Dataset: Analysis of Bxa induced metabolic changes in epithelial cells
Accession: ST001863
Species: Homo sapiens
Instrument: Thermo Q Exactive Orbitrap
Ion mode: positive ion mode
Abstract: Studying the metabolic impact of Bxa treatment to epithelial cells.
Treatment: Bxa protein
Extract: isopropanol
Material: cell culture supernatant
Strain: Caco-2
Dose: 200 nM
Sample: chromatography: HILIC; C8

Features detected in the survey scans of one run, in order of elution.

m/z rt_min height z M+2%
501.031 7.18 4.8e4 1 -
87.026 7.18 3.8e4 - -
757.622 7.18 3.8e4 1 -
672.064 7.18 2.1e4 1 -
707.122 7.18 2.1e4 1 -
775.109 7.18 1.9e4 - -
148.043 7.18 1.8e4 - -
530.072 7.18 1.8e4 - -
102.055 7.18 6.5e4 - -
151.058 7.18 4.8e4 - -
536.089 7.19 5.1e4 - -
518.132 7.19 1.8e4 - -
329.997 7.20 2.0e5 1 -
198.185 7.20 1.9e5 - -
347.099 7.20 1.1e5 1 5
586.120 7.20 4.2e4 1 -
654.107 7.20 2.1e4 - -
415.087 7.21 6.7e4 1 -
483.074 7.21 4.3e4 1 -
568.163 7.22 3.3e4 1 -
80.049 7.22 2.4e4 - -
500.176 7.22 1.9e4 1 -
636.151 7.23 2.2e4 1 -
87.093 7.23 1.9e4 - -
170.092 7.23 1.3e5 - -
133.099 7.23 3.5e4 - -
329.143 7.24 1.9e5 1 -
679.512 7.24 3.0e4 1 12
482.220 7.24 2.4e4 1 -
156.077 7.24 1.6e5 1 -
705.591 7.24 1.0e5 1 14
753.588 7.24 7.0e4 1 11
397.130 7.25 7.8e4 1 -
618.194 7.25 3.7e4 - -
727.573 7.25 3.1e4 1 -
729.591 7.26 1.2e5 1 -
550.207 7.26 4.9e4 1 -
465.118 7.26 9.4e4 1 -
244.053 7.26 8.8e4 - -
177.069 7.26 4.6e4 - -
751.573 7.26 3.2e4 1 -
686.182 7.26 2.1e4 1 -
533.105 7.27 4.5e4 1 -
221.026 7.27 3.8e4 - -
199.044 7.27 2.1e4 - -
166.086 7.27 1.6e5 - -
289.013 7.27 1.9e4 - -
717.591 7.28 6.5e4 1 8
192.159 7.28 2.4e4 - -
134.117 7.28 2.8e4 - -
739.573 7.28 1.9e4 1 -
146.092 7.29 1.0e5 1 -
527.159 7.29 3.0e4 - -
134.060 7.29 3.0e4 - -
144.065 7.30 7.2e4 - -
161.092 7.30 9.1e4 1 -
78.175 7.30 4.3e4 - -
78.176 7.30 2.9e4 - -
522.203 7.30 2.9e4 1 -
146.980 7.30 2.8e4 - -
100.112 7.30 2.4e4 - -
114.066 7.30 2.2e4 - -
78.286 7.30 1.8e4 - -
196.170 7.31 1.9e5 - -
165.113 7.31 4.7e4 1 -
262.180 7.31 2.7e4 1 -
296.046 7.31 2.6e4 - -
124.087 7.31 1.9e4 - -
225.135 7.31 1.8e4 - -
793.545 7.31 1.6e5 1 11
316.321 7.31 1.0e5 - -
183.074 7.31 9.8e4 1 -
144.982 7.31 5.5e4 - -
118.086 7.31 5.5e4 - -
726.059 7.31 5.1e4 - -
482.219 7.31 2.3e4 - -
759.551 7.31 1.9e4 2 -
701.560 7.32 1.4e5 1 -
74.096 7.32 1.3e5 - -
448.016 7.32 8.6e4 1 -
516.003 7.32 8.3e4 1 -
102.128 7.32 8.1e4 - -
380.028 7.32 6.2e4 1 -
723.542 7.32 5.6e4 1 -
583.991 7.32 4.4e4 1 -
787.953 7.32 2.8e4 - -
601.093 7.32 2.1e4 - -
651.978 7.32 3.9e4 - -
719.966 7.32 2.5e4 - -
582.273 7.32 1.8e4 - -
689.560 7.33 4.4e4 1 -
185.115 7.34 7.0e4 - -
402.234 7.34 3.0e4 - -
711.542 7.34 2.8e4 1 -
407.189 7.34 2.3e4 - -
86.096 7.37 1.0e5 - -
270.978 7.37 1.0e5 - -
144.063 7.37 9.9e4 - -
226.962 7.37 6.5e4 - -
226.741 7.37 2.0e4 - -
173.453 7.38 1.9e4 - -
304.059 7.39 2.0e4 - -
226.744 7.39 1.8e4 - -
771.353 7.39 1.2e5 2 -
737.359 7.39 9.9e4 2 -
703.366 7.39 9.2e4 - -
600.883 7.39 4.7e4 1 -
635.378 7.39 3.6e4 - -
85.650 7.39 3.2e4 - -
216.923 7.39 2.6e4 - -
474.940 7.39 2.2e4 - -
185.115 7.40 1.4e5 1 -
236.072 7.40 1.1e5 - -
70.542 7.40 6.6e4 - -
669.372 7.40 6.3e4 2 -
70.542 7.40 5.7e4 - -
78.096 7.40 4.6e4 - -
78.096 7.40 3.8e4 - -
85.651 7.40 2.8e4 - -
406.953 7.40 2.0e4 - -
135.003 7.40 7.6e4 - -
227.160 7.40 2.2e4 - -
608.877 7.40 2.1e4 - -
472.902 7.40 2.0e4 - -
540.890 7.40 1.9e4 - -
619.094 7.42 3.7e4 1 -
641.076 7.42 3.3e4 - -
663.058 7.42 3.0e4 1 -
362.946 7.42 1.8e4 - -
192.063 7.45 2.9e4 - -
86.096 7.46 1.2e5 - -
152.071 7.46 1.0e5 - -
250.178 7.46 4.4e4 1 -
377.080 7.47 4.2e4 1 -
289.090 7.47 3.6e4 - -
446.260 7.47 3.0e4 - -
451.216 7.47 2.9e4 1 -
284.134 7.47 2.7e4 - -
162.050 7.47 1.2e5 - -
328.160 7.47 1.2e5 1 -
333.116 7.47 1.0e5 1 -
495.242 7.47 4.0e4 1 -
355.098 7.47 3.4e4 1 -
445.067 7.47 2.9e4 - -
489.094 7.48 1.9e5 1 4
490.286 7.48 5.2e4 1 -
165.113 7.48 3.6e4 1 -
469.040 7.48 2.0e4 1 -
377.142 7.49 1.8e5 1 -
421.106 7.49 1.7e5 1 -
196.170 7.49 1.6e5 - -
86.096 7.49 1.6e5 - -
74.096 7.49 1.1e5 1 -
174.124 7.49 8.1e4 1 -
399.124 7.49 7.8e4 1 -
172.094 7.49 7.1e4 1 -
357.088 7.49 5.6e4 1 -
379.070 7.49 4.4e4 1 -
557.081 7.49 4.1e4 - -
202.180 7.49 4.1e4 1 -
261.145 7.49 3.4e4 - -
274.201 7.49 2.9e4 - -
447.058 7.49 2.6e4 1 -
416.213 7.49 1.9e5 1 -
421.169 7.49 1.8e5 1 -
171.084 7.49 1.2e5 - -
465.132 7.49 9.5e4 1 -
533.120 7.49 7.5e4 1 -
443.150 7.49 7.5e4 1 -
601.107 7.49 2.1e4 - -
230.038 7.50 1.7e5 - -
534.313 7.50 4.4e4 1 -
539.268 7.50 2.8e4 1 -
772.394 7.50 1.8e4 - -
460.239 7.50 1.2e5 1 -
465.195 7.50 1.0e5 1 -
487.177 7.50 3.4e4 1 -
329.146 7.50 2.9e4 - -
351.128 7.50 2.6e4 - -
569.975 7.51 1.9e5 1 -
637.963 7.51 1.1e5 1 -
176.066 7.51 1.1e5 - -
705.950 7.51 7.4e4 1 -
773.937 7.51 6.1e4 1 -
709.036 7.51 5.7e4 1 -
141.066 7.51 2.9e4 - -
573.061 7.52 1.8e5 1 -
80.131 7.52 9.7e4 - -
777.023 7.52 4.9e4 1 -
780.109 7.52 4.8e4 1 -
196.097 7.52 2.3e4 - -
504.265 7.52 2.0e4 - -
641.049 7.53 9.6e4 1 -
678.128 7.53 2.6e4 - -
508.160 7.53 1.8e5 1 -
712.122 7.53 8.4e4 - -
645.678 7.53 3.6e4 2 -
611.684 7.53 2.7e4 2 -
713.665 7.53 2.6e4 2 -
124.100 7.53 2.0e4 - -
